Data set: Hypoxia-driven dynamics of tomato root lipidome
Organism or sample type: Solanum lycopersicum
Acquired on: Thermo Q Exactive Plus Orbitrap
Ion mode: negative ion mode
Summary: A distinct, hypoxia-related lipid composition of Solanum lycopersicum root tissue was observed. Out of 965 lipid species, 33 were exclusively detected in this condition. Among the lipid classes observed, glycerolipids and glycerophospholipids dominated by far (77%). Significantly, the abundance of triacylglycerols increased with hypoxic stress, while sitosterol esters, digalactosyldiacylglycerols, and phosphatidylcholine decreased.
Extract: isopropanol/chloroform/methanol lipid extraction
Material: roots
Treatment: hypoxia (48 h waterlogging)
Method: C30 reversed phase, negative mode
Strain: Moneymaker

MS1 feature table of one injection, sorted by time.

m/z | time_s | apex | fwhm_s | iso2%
248.960 | 689 | 1.4e5 | 2 | -
228.994 | 689 | 7.7e4 | 18 | -
113.024 | 692 | 6.8e4 | 2 | -
693.475 | 694 | 8.6e4 | 6 | -
602.483 | 695 | 1.9e5 | 6 | 8
705.472 | 695 | 1.2e5 | 7 | -
113.023 | 698 | 7.6e4 | 7 | -
146.922 | 698 | 1.0e5 | 10 | -
889.530 | 707 | 7.4e4 | 7 | -
935.521 | 707 | 6.6e4 | 6 | 27
947.595 | 707 | 6.6e4 | 6 | -
856.525 | 708 | 8.2e4 | 6 | 15
791.530 | 708 | 5.9e4 | 7 | -
112.980 | 710 | 6.0e4 | 5 | -
719.488 | 711 | 2.2e5 | 17 | 12
578.420 | 712 | 9.0e4 | 7 | -
112.945 | 712 | 8.1e4 | 7 | -
112.980 | 712 | 8.0e4 | 9 | -
113.023 | 713 | 1.1e5 | 2 | -
697.473 | 714 | 1.3e5 | 16 | -
784.514 | 714 | 2.9e5 | 7 | 14
741.472 | 714 | 1.4e5 | 16 | -
112.980 | 716 | 9.4e4 | 8 | -
696.470 | 716 | 4.8e5 | 17 | -
669.451 | 716 | 4.6e5 | 17 | 11
886.536 | 716 | 4.1e5 | 6 | 22
149.936 | 716 | 3.2e5 | 22 | -
145.922 | 716 | 2.7e5 | 22 | -
840.546 | 716 | 2.3e5 | 7 | 14
726.551 | 716 | 1.4e5 | 7 | 15
112.987 | 716 | 8.8e4 | 11 | -
814.561 | 716 | 8.2e4 | 7 | 17
758.498 | 717 | 4.3e5 | 9 | -
715.456 | 717 | 7.9e4 | 17 | -
145.930 | 717 | 6.5e4 | 13 | -
762.531 | 717 | 6.3e4 | 6 | 31
146.922 | 717 | 1.2e5 | 16 | -
859.534 | 718 | 3.0e5 | 9 | -
767.532 | 718 | 2.4e5 | 7 | 12
117.935 | 718 | 2.2e5 | 23 | -
113.925 | 718 | 1.6e5 | 20 | -
112.946 | 718 | 9.5e4 | 8 | -
112.980 | 718 | 8.1e4 | 12 | -
759.501 | 719 | 1.8e5 | 9 | -
113.023 | 719 | 1.0e5 | 8 | -
113.988 | 720 | 2.3e5 | 12 | -
429.359 | 722 | 9.2e4 | 10 | -
951.235 | 723 | 3.2e5 | 5 | 70
146.922 | 725 | 1.1e5 | 19 | -
147.920 | 725 | 6.5e4 | 11 | -
113.925 | 727 | 1.1e5 | 3 | -
100.932 | 729 | 4.9e5 | 5 | -
134.893 | 729 | 2.5e5 | 12 | -
136.890 | 729 | 8.0e4 | 13 | -
561.523 | 730 | 6.7e4 | 13 | -
838.434 | 730 | 6.7e4 | 12 | -
772.514 | 731 | 7.3e4 | 6 | -
887.439 | 732 | 5.5e4 | 16 | -
117.935 | 733 | 1.7e5 | 9 | -
831.530 | 733 | 1.1e5 | 6 | 16
760.557 | 733 | 1.0e5 | 8 | -
715.502 | 733 | 9.5e4 | 9 | -
767.531 | 736 | 9.2e4 | 8 | 18
742.503 | 738 | 4.7e5 | 8 | 13
598.505 | 738 | 2.6e5 | 7 | 9
845.428 | 738 | 1.4e5 | 16 | -
112.980 | 738 | 6.9e4 | 5 | -
666.493 | 738 | 7.4e4 | 7 | -
112.945 | 739 | 7.6e4 | 7 | -
405.337 | 740 | 3.8e5 | 12 | 5
113.023 | 740 | 9.9e4 | 3 | -
595.422 | 740 | 2.2e5 | 9 | -
753.542 | 742 | 4.6e5 | 9 | 11
596.490 | 742 | 1.1e5 | 13 | -
664.477 | 743 | 1.2e5 | 5 | -
146.922 | 743 | 1.1e5 | 5 | -
112.946 | 744 | 8.8e4 | 4 | -
710.466 | 744 | 6.7e4 | 7 | -
756.519 | 744 | 1.8e5 | 8 | 14
112.980 | 745 | 1.1e5 | 10 | -
771.518 | 746 | 1.2e5 | 14 | -
835.558 | 746 | 7.1e4 | 12 | -
231.931 | 747 | 1.7e5 | 34 | -
113.925 | 748 | 1.5e5 | 15 | -
112.981 | 749 | 1.0e5 | 10 | -
146.922 | 749 | 1.2e5 | 4 | -
116.919 | 750 | 3.9e5 | 12 | -
756.563 | 750 | 1.2e5 | 7 | 15
973.611 | 751 | 2.8e5 | 8 | 20
707.487 | 751 | 1.6e5 | 11 | -
112.945 | 751 | 1.0e5 | 9 | -
142.928 | 751 | 1.4e5 | 18 | -
859.534 | 752 | 2.9e5 | 8 | 17
776.545 | 755 | 1.8e5 | 14 | 15
149.936 | 755 | 3.4e5 | 43 | -
113.925 | 755 | 2.0e5 | 10 | -
112.987 | 755 | 1.4e5 | 19 | -
224.880 | 755 | 7.6e4 | 36 | -
798.528 | 755 | 7.0e4 | 7 | -
709.399 | 755 | 5.6e4 | 16 | -
160.973 | 758 | 2.0e5 | 22 | -
113.023 | 758 | 1.6e5 | 3 | -
112.944 | 758 | 1.0e5 | 3 | -
113.988 | 758 | 4.9e5 | 32 | -
112.980 | 758 | 1.6e5 | 11 | -
145.930 | 758 | 1.0e5 | 18 | -
786.574 | 758 | 1.0e5 | 8 | -
781.547 | 758 | 6.8e4 | 7 | -
764.523 | 759 | 1.2e5 | 11 | 21
213.910 | 759 | 5.7e4 | 13 | -
112.980 | 759 | 1.3e5 | 8 | -
133.922 | 762 | 2.0e5 | 32 | -
683.466 | 762 | 1.8e5 | 16 | -
103.039 | 762 | 1.2e5 | 331 | -
595.422 | 762 | 9.8e4 | 14 | -
136.890 | 762 | 6.7e4 | 18 | -
145.922 | 762 | 4.5e5 | 31 | -
772.514 | 762 | 3.6e5 | 9 | 9
156.980 | 762 | 3.6e5 | 21 | 6
189.920 | 762 | 3.4e5 | 18 | -
117.927 | 762 | 3.2e5 | 24 | -
226.978 | 762 | 2.7e5 | 16 | -
113.925 | 762 | 2.4e5 | 8 | -
142.928 | 762 | 2.3e5 | 14 | -
258.901 | 762 | 2.2e5 | 14 | -
101.932 | 762 | 1.4e5 | 20 | -
117.918 | 762 | 1.4e5 | 31 | -
118.923 | 762 | 1.4e5 | 19 | -
739.541 | 762 | 1.3e5 | 8 | -
219.878 | 762 | 1.2e5 | 56 | -
220.877 | 762 | 1.2e5 | 59 | -
131.914 | 762 | 1.1e5 | 18 | -
114.988 | 762 | 9.9e4 | 29 | -
785.517 | 762 | 9.9e4 | 11 | -
118.925 | 762 | 7.9e4 | 21 | -
200.858 | 762 | 7.8e4 | 14 | -
221.878 | 762 | 6.9e4 | 34 | -
127.039 | 762 | 6.1e4 | 25 | -
134.921 | 762 | 5.8e4 | 18 | -
117.935 | 763 | 3.5e5 | 27 | -
222.878 | 763 | 1.9e5 | 52 | -
160.917 | 763 | 9.8e4 | 17 | -
754.529 | 763 | 5.6e4 | 13 | -
112.945 | 764 | 1.3e5 | 8 | -
162.892 | 764 | 6.0e4 | 19 | -
212.910 | 765 | 5.0e5 | 15 | -
784.514 | 765 | 2.4e5 | 13 | -
793.514 | 765 | 1.8e5 | 7 | 15
114.933 | 765 | 1.4e5 | 26 | -
130.928 | 765 | 1.0e5 | 24 | -
216.879 | 765 | 1.0e5 | 56 | -
218.877 | 765 | 7.0e4 | 37 | -
112.989 | 765 | 6.3e4 | 24 | -
112.980 | 766 | 1.4e5 | 10 | -
774.573 | 766 | 6.9e4 | 5 | -
146.922 | 767 | 1.3e5 | 65 | -
149.936 | 767 | 2.9e5 | 5 | -
248.960 | 767 | 1.0e5 | 2 | -
764.546 | 768 | 1.6e5 | 13 | -
112.946 | 768 | 1.3e5 | 7 | -
112.981 | 768 | 1.0e5 | 5 | -
100.932 | 771 | 2.9e5 | 4 | -
112.980 | 772 | 6.8e4 | 4 | -
113.023 | 773 | 9.2e4 | 3 | -
149.936 | 774 | 2.7e5 | 9 | -
112.980 | 774 | 6.2e4 | 8 | -
100.932 | 774 | 2.8e5 | 3 | -
765.549 | 775 | 7.6e4 | 13 | -
760.522 | 777 | 4.5e5 | 18 | -
761.525 | 779 | 1.4e5 | 17 | -
802.483 | 779 | 8.5e4 | 14 | -
756.518 | 779 | 7.8e4 | 15 | 14
806.572 | 779 | 6.0e4 | 14 | -
733.503 | 780 | 6.3e4 | 7 | -
113.023 | 781 | 7.1e4 | 2 | -
742.535 | 782 | 6.5e4 | 11 | -
891.545 | 783 | 1.5e5 | 5 | 14
767.531 | 783 | 7.1e4 | 7 | 16
688.492 | 784 | 4.6e5 | 10 | -
100.932 | 784 | 2.4e5 | 5 | -
113.023 | 785 | 7.9e4 | 3 | -
112.980 | 785 | 5.9e4 | 6 | -
797.542 | 785 | 6.3e4 | 10 | 26
112.980 | 788 | 8.4e4 | 8 | -
100.932 | 788 | 2.9e5 | 7 | -
790.561 | 791 | 2.8e5 | 9 | 15
113.023 | 791 | 1.1e5 | 3 | -
582.511 | 792 | 5.8e4 | 9 | -
112.945 | 792 | 8.8e4 | 9 | -
397.369 | 793 | 2.3e5 | 10 | 5
592.529 | 794 | 1.4e5 | 9 | -
113.023 | 794 | 1.1e5 | 3 | -
149.936 | 795 | 2.9e5 | 25 | -
987.626 | 795 | 2.3e5 | 9 | 19
642.520 | 795 | 1.6e5 | 13 | -
565.510 | 795 | 1.0e5 | 12 | -
718.475 | 795 | 8.2e4 | 15 | -
529.531 | 795 | 8.1e4 | 7 | -
600.521 | 795 | 6.9e4 | 12 | -
673.472 | 796 | 9.2e4 | 15 | -
112.946 | 797 | 1.1e5 | 9 | -
112.987 | 797 | 9.9e4 | 14 | -
114.933 | 797 | 7.6e4 | 21 | -
113.987 | 798 | 3.5e5 | 15 | -
717.472 | 798 | 1.9e5 | 15 | -
112.980 | 798 | 1.3e5 | 9 | -
786.574 | 798 | 1.2e5 | 7 | 13
697.482 | 798 | 9.9e4 | 17 | -
114.988 | 798 | 8.5e4 | 18 | -
812.545 | 799 | 8.6e4 | 11 | -
113.023 | 800 | 1.5e5 | 4 | -
112.980 | 800 | 1.3e5 | 7 | -
226.978 | 800 | 1.2e5 | 8 | -
113.925 | 800 | 1.1e5 | 9 | -
112.944 | 800 | 6.3e4 | 7 | -
212.910 | 800 | 1.7e5 | 15 | -
117.927 | 800 | 1.6e5 | 14 | -
580.495 | 800 | 1.0e5 | 11 | -
112.981 | 800 | 8.7e4 | 10 | -
113.925 | 802 | 1.1e5 | 3 | -
116.919 | 802 | 2.9e5 | 21 | -
117.935 | 802 | 2.0e5 | 11 | -
889.641 | 802 | 5.7e4 | 12 | -
131.034 | 803 | 9.9e4 | 23 | -
131.070 | 803 | 6.0e4 | 15 | -
863.437 | 805 | 6.8e4 | 17 | -
807.530 | 807 | 1.0e5 | 7 | -
221.878 | 807 | 7.3e4 | 19 | -
861.550 | 807 | 9.0e4 | 16 | -
134.893 | 808 | 1.3e5 | 17 | -
220.877 | 808 | 1.1e5 | 26 | -
133.922 | 808 | 1.1e5 | 28 | -
216.879 | 808 | 9.6e4 | 24 | -
662.500 | 808 | 8.5e4 | 11 | 20
112.981 | 808 | 6.1e4 | 5 | -
218.877 | 808 | 6.0e4 | 24 | -
149.936 | 808 | 2.7e5 | 6 | -
815.436 | 808 | 6.7e4 | 13 | -
113.023 | 808 | 9.2e4 | 7 | -
117.935 | 810 | 1.7e5 | 9 | -
219.878 | 810 | 1.2e5 | 24 | -
222.878 | 812 | 1.6e5 | 24 | -
854.592 | 812 | 1.2e5 | 13 | -
224.880 | 813 | 6.8e4 | 22 | -
715.123 | 813 | 6.1e4 | 4 | -
814.434 | 813 | 1.2e5 | 13 | -
845.546 | 814 | 6.2e4 | 6 | -
714.574 | 814 | 1.2e5 | 14 | -
714.561 | 814 | 7.2e4 | 13 | -
749.525 | 815 | 6.6e4 | 14 | -
112.945 | 817 | 5.9e4 | 4 | -
112.980 | 818 | 7.9e4 | 6 | -
149.936 | 819 | 2.7e5 | 9 | -
113.023 | 819 | 1.2e5 | 9 | -
112.980 | 819 | 8.2e4 | 4 | -
112.980 | 821 | 8.5e4 | 7 | -
112.945 | 821 | 7.7e4 | 4 | -
800.545 | 823 | 1.3e5 | 16 | -
702.508 | 823 | 1.1e5 | 11 | 9
112.946 | 823 | 7.7e4 | 5 | -
113.024 | 826 | 9.3e4 | 2 | -
112.980 | 828 | 7.4e4 | 8 | -
861.550 | 828 | 3.4e5 | 14 | 18
975.626 | 828 | 3.1e5 | 13 | 21
801.548 | 831 | 6.0e4 | 16 | -
134.894 | 831 | 2.4e5 | 4 | -
987.626 | 831 | 1.1e5 | 8 | 23
248.960 | 831 | 8.3e4 | 20 | -
136.890 | 831 | 7.5e4 | 12 | -
112.980 | 832 | 9.5e4 | 7 | -
134.893 | 833 | 2.2e5 | 10 | -
113.024 | 833 | 9.2e4 | 2 | -
160.978 | 833 | 6.0e4 | 27 | -
112.980 | 834 | 9.1e4 | 2 | -
113.988 | 834 | 3.1e5 | 6 | -
134.894 | 834 | 1.8e5 | 2 | -
113.023 | 834 | 1.2e5 | 2 | -
146.922 | 836 | 1.1e5 | 22 | -
849.550 | 837 | 3.1e5 | 7 | 14
113.925 | 837 | 1.4e5 | 10 | -
158.990 | 837 | 7.6e4 | 11 | -
127.039 | 837 | 5.6e4 | 7 | -
112.980 | 838 | 1.3e5 | 7 | -
113.023 | 839 | 1.6e5 | 9 | -
708.546 | 839 | 9.4e4 | 8 | -
443.353 | 840 | 2.4e5 | 9 | 6
146.922 | 840 | 1.2e5 | 4 | -
686.485 | 840 | 1.1e5 | 18 | -
100.924 | 840 | 9.1e4 | 33 | -
837.574 | 840 | 8.2e4 | 9 | -
787.533 | 841 | 2.0e5 | 9 | 6
766.539 | 842 | 3.4e5 | 9 | 16
113.988 | 843 | 4.5e5 | 16 | -
786.529 | 843 | 4.0e5 | 10 | -
799.558 | 843 | 9.0e4 | 7 | -
116.919 | 844 | 4.5e5 | 41 | -
226.978 | 844 | 3.2e5 | 11 | -
160.973 | 844 | 1.7e5 | 38 | -
112.946 | 844 | 1.2e5 | 8 | -
695.466 | 844 | 7.7e4 | 22 | -
685.481 | 844 | 2.5e5 | 20 | -
258.901 | 844 | 1.2e5 | 20 | -
112.981 | 844 | 1.2e5 | 12 | -
113.024 | 844 | 1.0e5 | 6 | -
112.980 | 845 | 1.6e5 | 19 | -
212.910 | 845 | 4.9e5 | 30 | -
113.925 | 845 | 2.0e5 | 12 | -
159.978 | 846 | 1.9e5 | 40 | -
146.922 | 847 | 1.1e5 | 11 | -
130.928 | 848 | 7.5e4 | 36 | -
447.384 | 851 | 5.8e4 | 11 | -
159.065 | 852 | 4.8e5 | 4 | -
117.018 | 852 | 4.5e5 | 4 | -
279.072 | 852 | 2.6e5 | 5 | -
145.086 | 852 | 2.2e5 | 4 | -
128.034 | 852 | 2.0e5 | 9 | -
131.070 | 852 | 1.9e5 | 4 | -
129.018 | 852 | 1.6e5 | 7 | -
112.945 | 852 | 1.5e5 | 12 | -
138.018 | 852 | 1.5e5 | 36 | -
137.023 | 852 | 1.4e5 | 4 | -
103.039 | 852 | 1.4e5 | 89 | -
129.054 | 852 | 1.3e5 | 197 | -
185.081 | 852 | 1.2e5 | 33 | -
112.998 | 852 | 1.1e5 | 4 | -
117.054 | 852 | 1.1e5 | 7 | -
201.113 | 852 | 1.0e5 | 4 | -
157.050 | 852 | 1.0e5 | 108 | -
143.034 | 852 | 8.3e4 | 80 | -
116.034 | 852 | 7.9e4 | 9 | -
134.046 | 852 | 7.4e4 | 10 | -
221.081 | 852 | 5.9e4 | 16 | -
127.039 | 852 | 5.8e4 | 22 | -
199.097 | 852 | 5.8e4 | 26 | -
112.980 | 857 | 1.1e5 | 9 | -
113.023 | 858 | 1.5e5 | 8 | -
112.981 | 858 | 8.5e4 | 4 | -
954.659 | 858 | 1.7e5 | 11 | 20
951.513 | 858 | 8.3e4 | 9 | 36
567.382 | 859 | 1.9e5 | 10 | 29
773.534 | 859 | 1.4e5 | 9 | -
778.560 | 859 | 1.3e5 | 11 | -
112.945 | 860 | 1.2e5 | 5 | -
146.922 | 860 | 1.0e5 | 9 | -
112.980 | 861 | 1.3e5 | 3 | -
774.536 | 861 | 6.6e4 | 15 | -
702.508 | 861 | 4.3e5 | 12 | 13
766.539 | 861 | 6.7e4 | 9 | -
226.978 | 864 | 2.3e5 | 7 | -
754.539 | 864 | 3.6e5 | 10 | 12
800.562 | 864 | 2.1e5 | 11 | -
112.980 | 864 | 1.4e5 | 3 | -
147.920 | 864 | 7.4e4 | 102 | -
113.023 | 865 | 1.6e5 | 6 | -
650.498 | 865 | 5.8e4 | 6 | -
112.980 | 866 | 1.4e5 | 14 | -
799.558 | 866 | 4.5e5 | 11 | -
100.932 | 867 | 4.0e5 | 5 | -
801.565 | 867 | 6.2e4 | 11 | -
761.534 | 868 | 2.2e5 | 14 | 14
867.545 | 868 | 8.0e4 | 8 | 16
523.356 | 868 | 6.2e4 | 10 | -
411.384 | 868 | 3.9e5 | 11 | 5
431.353 | 869 | 7.0e4 | 14 | -
842.592 | 870 | 2.3e5 | 12 | 18
601.343 | 870 | 1.8e5 | 11 | -
113.023 | 871 | 1.5e5 | 4 | -
603.340 | 871 | 1.3e5 | 10 | -
146.922 | 871 | 1.1e5 | 21 | -
131.034 | 871 | 1.1e5 | 34 | -
602.347 | 872 | 7.2e4 | 10 | -
807.586 | 872 | 1.1e5 | 12 | -
112.946 | 875 | 1.1e5 | 3 | -
112.981 | 876 | 1.2e5 | 13 | -
825.574 | 877 | 2.7e5 | 12 | 17
589.475 | 877 | 5.5e4 | 15 | -
963.626 | 878 | 3.0e5 | 13 | 20
116.919 | 878 | 2.5e5 | 8 | -
893.561 | 878 | 8.5e4 | 9 | 19
788.547 | 879 | 6.9e4 | 10 | -
103.039 | 880 | 1.1e5 | 26 | -
127.039 | 880 | 5.7e4 | 5 | -
112.980 | 880 | 1.7e5 | 5 | -
113.024 | 881 | 1.3e5 | 5 | -
112.980 | 882 | 1.6e5 | 6 | -
100.932 | 882 | 4.1e5 | 4 | -
112.946 | 882 | 9.5e4 | 5 | -
113.987 | 883 | 4.9e5 | 28 | -
548.365 | 884 | 3.1e5 | 16 | -
112.981 | 884 | 1.3e5 | 2 | -
479.374 | 884 | 1.1e5 | 12 | -
435.375 | 884 | 3.1e5 | 12 | -
832.597 | 884 | 3.5e5 | 12 | -
127.039 | 885 | 5.9e4 | 10 | -
248.960 | 886 | 2.7e5 | 15 | -
833.600 | 886 | 7.2e4 | 12 | -
180.972 | 886 | 6.7e4 | 35 | -
113.987 | 887 | 4.7e5 | 7 | -
113.023 | 887 | 1.8e5 | 4 | -
112.980 | 887 | 1.7e5 | 10 | -
